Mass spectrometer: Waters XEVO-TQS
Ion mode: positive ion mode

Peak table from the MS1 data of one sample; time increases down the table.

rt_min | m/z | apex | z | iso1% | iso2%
1.55 | 169.185 | 2.5e7 | - | - | -
1.55 | 132.562 | 2.4e7 | - | - | -
1.55 | 85.094 | 2.2e7 | - | - | -
1.55 | 84.716 | 2.2e7 | - | - | -
1.55 | 115.353 | 2.1e7 | - | - | -
1.55 | 84.779 | 2.1e7 | - | - | -
1.55 | 114.596 | 2.1e7 | - | - | -
1.55 | 84.968 | 2.1e7 | - | - | -
1.55 | 84.653 | 2.0e7 | - | - | -
1.55 | 84.842 | 2.0e7 | - | - | -
1.55 | 85.157 | 1.9e7 | - | - | -
1.55 | 84.905 | 1.9e7 | - | - | -
1.55 | 85.283 | 1.7e7 | - | - | -
1.55 | 84.590 | 1.7e7 | - | - | -
1.55 | 137.289 | 1.7e7 | - | - | -
1.55 | 136.911 | 1.6e7 | - | - | -
1.55 | 154.750 | 1.6e7 | - | - | -
1.55 | 85.346 | 1.6e7 | - | - | -
1.55 | 154.876 | 1.6e7 | - | - | -
1.55 | 155.065 | 1.6e7 | - | - | -
1.55 | 155.255 | 1.5e7 | - | - | -
1.55 | 173.661 | 1.5e7 | - | - | -
1.55 | 136.659 | 1.4e7 | - | - | -
1.55 | 115.416 | 1.4e7 | - | - | -
1.55 | 114.155 | 1.4e7 | - | - | -
1.55 | 84.527 | 1.4e7 | - | - | -
1.55 | 154.687 | 1.4e7 | - | - | -
1.55 | 155.318 | 1.3e7 | - | - | -
1.55 | 136.533 | 1.1e7 | - | - | -
1.55 | 173.535 | 1.0e7 | - | - | -
1.55 | 156.011 | 9.0e6 | - | - | -
1.55 | 155.885 | 8.7e6 | - | - | -
1.55 | 155.948 | 8.2e6 | - | - | -
1.55 | 155.444 | 8.1e6 | - | - | -
1.55 | 155.696 | 7.3e6 | - | - | -
1.59 | 132.436 | 4.7e7 | - | - | -
1.59 | 132.877 | 3.3e7 | - | - | -
1.59 | 167.483 | 3.3e7 | - | - | -
1.59 | 133.255 | 3.1e7 | - | - | -
1.59 | 133.192 | 3.0e7 | - | - | -
1.59 | 132.814 | 3.0e7 | - | - | -
1.59 | 132.940 | 2.9e7 | - | - | -
1.59 | 133.003 | 2.8e7 | - | - | -
1.59 | 169.122 | 2.7e7 | - | - | -
1.59 | 132.688 | 2.7e7 | - | - | -
1.59 | 133.318 | 2.6e7 | - | - | -
1.59 | 169.248 | 2.5e7 | - | - | -
1.59 | 169.311 | 2.4e7 | - | - | -
1.59 | 169.374 | 2.3e7 | - | - | -
1.59 | 131.490 | 2.0e7 | - | - | -
1.59 | 151.094 | 2.0e7 | - | - | -
1.59 | 151.220 | 2.0e7 | - | - | -
1.59 | 133.381 | 1.9e7 | - | - | -
1.59 | 151.157 | 1.9e7 | - | - | -
1.59 | 151.031 | 1.8e7 | - | - | -
1.59 | 151.283 | 1.7e7 | - | - | -
1.59 | 151.346 | 1.6e7 | - | - | -
1.59 | 169.437 | 1.3e7 | - | - | -
1.59 | 133.444 | 1.2e7 | - | - | -
1.59 | 151.409 | 1.0e7 | - | - | -
1.59 | 156.074 | 9.2e6 | - | - | -
1.59 | 156.137 | 9.1e6 | - | - | -
1.59 | 318.127 | 8.6e6 | - | - | -
1.59 | 317.938 | 8.1e6 | 2 | 55 | -
1.59 | 318.064 | 7.7e6 | - | - | -
1.59 | 318.379 | 7.7e6 | - | - | -
1.59 | 318.190 | 7.3e6 | - | - | -
1.59 | 156.326 | 7.3e6 | - | - | -
1.59 | 151.472 | 7.2e6 | - | - | -
1.59 | 317.875 | 6.7e6 | - | - | -
1.59 | 156.389 | 6.0e6 | - | - | -
1.59 | 317.685 | 5.6e6 | - | - | -
1.62 | 318.316 | 6.3e6 | - | - | -
1.62 | 95.811 | 5.4e6 | - | - | -
1.69 | 82.888 | 2.4e6 | - | - | -
1.76 | 300.290 | 2.6e6 | - | - | -
1.76 | 300.164 | 2.6e6 | - | - | -
1.76 | 300.227 | 2.5e6 | - | - | -
1.76 | 300.101 | 2.5e6 | - | - | -
1.76 | 299.786 | 2.4e6 | - | - | -
1.76 | 299.975 | 2.4e6 | - | - | -
1.76 | 299.912 | 2.2e6 | - | - | -
1.76 | 300.479 | 2.1e6 | - | - | -
1.76 | 300.038 | 2.0e6 | - | - | -
1.76 | 151.914 | 2.0e6 | - | - | -
1.76 | 299.723 | 1.9e6 | - | - | -
1.79 | 300.353 | 2.0e6 | - | - | -
1.79 | 300.416 | 1.8e6 | - | - | -
1.82 | 265.183 | 1.4e6 | - | - | -
1.89 | 299.849 | 2.3e6 | - | - | -
1.89 | 157.146 | 2.1e6 | - | - | -
1.92 | 264.994 | 1.5e6 | - | - | -
2.16 | 199.441 | 6.3e6 | - | - | -
2.19 | 327.076 | 5.6e6 | - | - | -
2.22 | 185.259 | 5.2e7 | 2 | 14 | -
2.22 | 184.881 | 5.2e7 | - | - | -
2.22 | 185.322 | 5.1e7 | 2 | 17 | -
2.22 | 184.818 | 5.1e7 | - | - | -
2.22 | 184.944 | 5.1e7 | - | - | -
2.22 | 185.385 | 4.6e7 | 2 | 20 | -
